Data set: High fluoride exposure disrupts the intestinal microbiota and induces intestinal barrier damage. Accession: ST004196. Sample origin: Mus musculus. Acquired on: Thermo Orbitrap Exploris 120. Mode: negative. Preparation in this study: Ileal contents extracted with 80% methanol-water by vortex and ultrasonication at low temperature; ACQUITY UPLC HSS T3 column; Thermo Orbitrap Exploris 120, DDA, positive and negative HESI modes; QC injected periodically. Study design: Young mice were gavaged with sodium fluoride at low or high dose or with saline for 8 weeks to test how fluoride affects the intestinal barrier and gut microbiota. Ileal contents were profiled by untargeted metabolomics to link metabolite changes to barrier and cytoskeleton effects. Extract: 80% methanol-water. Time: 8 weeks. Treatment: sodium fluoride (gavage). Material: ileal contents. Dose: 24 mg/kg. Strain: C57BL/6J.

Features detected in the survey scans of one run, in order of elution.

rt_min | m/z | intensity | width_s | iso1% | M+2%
3.93 | 245.1389 | 7.4e5 | 2 | - | -
3.93 | 383.2065 | 6.3e5 | 14 | - | -
3.93 | 480.2954 | 5.6e5 | 2 | 32 | -
3.93 | 279.0902 | 5.4e5 | 4 | - | -
3.94 | 375.1650 | 4.2e6 | 2 | 16 | -
3.94 | 240.1236 | 2.7e6 | 2 | 11 | -
3.94 | 537.3897 | 1.4e6 | 5 | 43 | -
3.94 | 690.3097 | 1.2e6 | 3 | 43 | -
3.94 | 481.2208 | 1.0e6 | 5 | - | -
3.94 | 427.0662 | 8.7e5 | 3 | 26 | -
3.94 | 539.0973 | 7.4e5 | 1 | - | -
3.94 | 463.0871 | 7.4e5 | 3 | - | -
3.94 | 743.3481 | 6.6e5 | 2 | 41 | -
3.94 | 505.2432 | 5.4e5 | 4 | - | -
3.94 | 245.0926 | 1.8e6 | 2 | 14 | -
3.94 | 285.1126 | 1.4e6 | 2 | - | -
3.94 | 693.3265 | 1.2e6 | 1 | 43 | -
3.94 | 557.2915 | 1.1e6 | 3 | 24 | -
3.94 | 459.2505 | 9.5e5 | 2 | - | -
3.94 | 419.2272 | 7.7e5 | 2 | - | -
3.94 | 683.3013 | 5.9e5 | 1 | 52 | -
3.94 | 270.1341 | 5.8e5 | 1 | - | -
3.94 | 389.0906 | 5.7e5 | 5 | - | -
3.95 | 507.3422 | 1.2e6 | 2 | - | -
3.95 | 457.1841 | 1.1e6 | 1 | - | -
3.95 | 571.2517 | 8.9e5 | 4 | 30 | -
3.95 | 810.3294 | 6.4e5 | 2 | 63 | -
3.95 | 281.1388 | 6.3e5 | 2 | - | -
3.95 | 438.2521 | 6.0e5 | 3 | - | -
3.95 | 544.2939 | 3.3e6 | 6 | 29 | -
3.95 | 160.8416 | 6.3e5 | 3 | - | -
3.96 | 936.4968 | 2.1e6 | 2 | 48 | 30
3.96 | 844.3935 | 1.7e6 | 3 | 53 | -
3.96 | 607.3710 | 1.1e6 | 2 | - | -
3.96 | 784.3359 | 1.0e6 | 2 | 35 | -
3.96 | 722.3118 | 8.8e5 | 2 | - | -
3.96 | 932.9479 | 1.8e6 | 2 | 79 | -
3.96 | 117.0191 | 8.5e5 | 98 | - | -
3.96 | 101.0242 | 7.4e5 | 28 | - | -
3.96 | 727.3732 | 5.3e5 | 3 | - | -
3.97 | 515.3253 | 2.4e6 | 1 | - | -
3.97 | 990.6438 | 1.2e6 | 1 | - | -
3.97 | 531.2615 | 7.7e5 | 3 | - | -
3.97 | 448.2005 | 6.4e5 | 3 | - | -
3.97 | 498.3326 | 1.7e6 | 1 | - | -
3.97 | 514.3615 | 1.6e6 | 2 | - | -
3.97 | 377.1956 | 7.8e5 | 2 | - | -
3.98 | 294.6006 | 2.9e6 | 4 | - | -
3.98 | 297.6145 | 7.5e5 | 9 | - | -
3.98 | 483.2582 | 5.2e5 | 6 | - | -
3.98 | 87.0086 | 2.0e6 | 33 | - | -
3.98 | 389.1625 | 1.6e6 | 14 | - | -
3.98 | 273.1701 | 1.4e6 | 5 | - | -
3.99 | 345.2270 | 9.9e5 | 2 | - | -
3.99 | 268.1546 | 1.2e6 | 1 | - | -
3.99 | 658.3257 | 9.1e5 | 5 | - | -
3.99 | 526.2473 | 8.4e5 | 15 | - | -
4.00 | 533.3587 | 2.3e6 | 2 | - | -
4.00 | 565.3967 | 1.2e6 | 3 | - | -
4.00 | 288.6184 | 9.9e5 | 2 | - | -
4.00 | 365.0687 | 1.7e6 | 3 | - | -
4.00 | 387.2016 | 1.2e6 | 1 | - | -
4.00 | 535.3749 | 3.2e6 | 2 | - | -
4.00 | 858.5026 | 1.4e6 | 2 | - | -
4.01 | 951.5272 | 1.7e6 | 1 | - | -
4.01 | 388.1783 | 9.7e5 | 7 | - | -
4.01 | 305.1242 | 7.1e5 | 5 | - | -
4.02 | 128.5687 | 2.7e6 | 4 | - | -
4.02 | 542.2790 | 1.9e6 | 4 | - | -
4.02 | 128.8227 | 1.8e6 | 4 | - | -
4.02 | 487.2349 | 1.7e6 | 4 | - | -
4.02 | 617.2810 | 1.5e6 | 2 | 92 | -
4.03 | 514.5971 | 2.8e6 | 4 | - | -
4.03 | 390.1576 | 2.4e6 | 3 | - | -
4.03 | 515.5877 | 1.2e6 | 2 | - | -
4.04 | 514.5765 | 3.9e6 | 2 | - | -
4.04 | 614.2078 | 3.3e6 | 4 | 50 | -
4.04 | 489.2518 | 1.2e6 | 2 | - | -
4.05 | 582.2716 | 1.9e6 | 8 | - | -
4.05 | 658.3252 | 1.2e6 | 4 | - | -
4.05 | 295.1019 | 1.1e6 | 4 | - | -
4.05 | 405.1574 | 1.7e6 | 7 | - | -
4.05 | 379.0952 | 1.3e6 | 2 | - | -
4.05 | 432.2050 | 7.1e5 | 6 | - | -
4.06 | 643.3375 | 2.0e6 | 2 | - | -
4.06 | 327.2170 | 1.2e6 | 2 | - | -
4.07 | 617.2807 | 1.0e6 | 2 | - | -
4.07 | 431.2279 | 8.4e5 | 2 | - | -
4.07 | 526.2463 | 9.8e5 | 3 | - | -
4.07 | 101.0241 | 9.1e5 | 8 | - | -
4.07 | 360.1475 | 7.7e5 | 4 | - | -
4.08 | 507.2576 | 2.9e6 | 2 | - | -
4.08 | 653.3379 | 2.8e6 | 4 | 35 | -
4.08 | 679.3318 | 2.0e6 | 2 | - | -
4.08 | 112.9853 | 1.0e6 | 9 | - | -
4.08 | 322.0462 | 8.3e5 | 2 | - | -
4.08 | 450.2152 | 7.4e5 | 5 | - | -
4.08 | 483.2581 | 6.1e5 | 6 | - | -
4.08 | 521.3220 | 2.8e6 | 3 | 34 | -
4.08 | 243.1232 | 1.7e6 | 2 | - | -
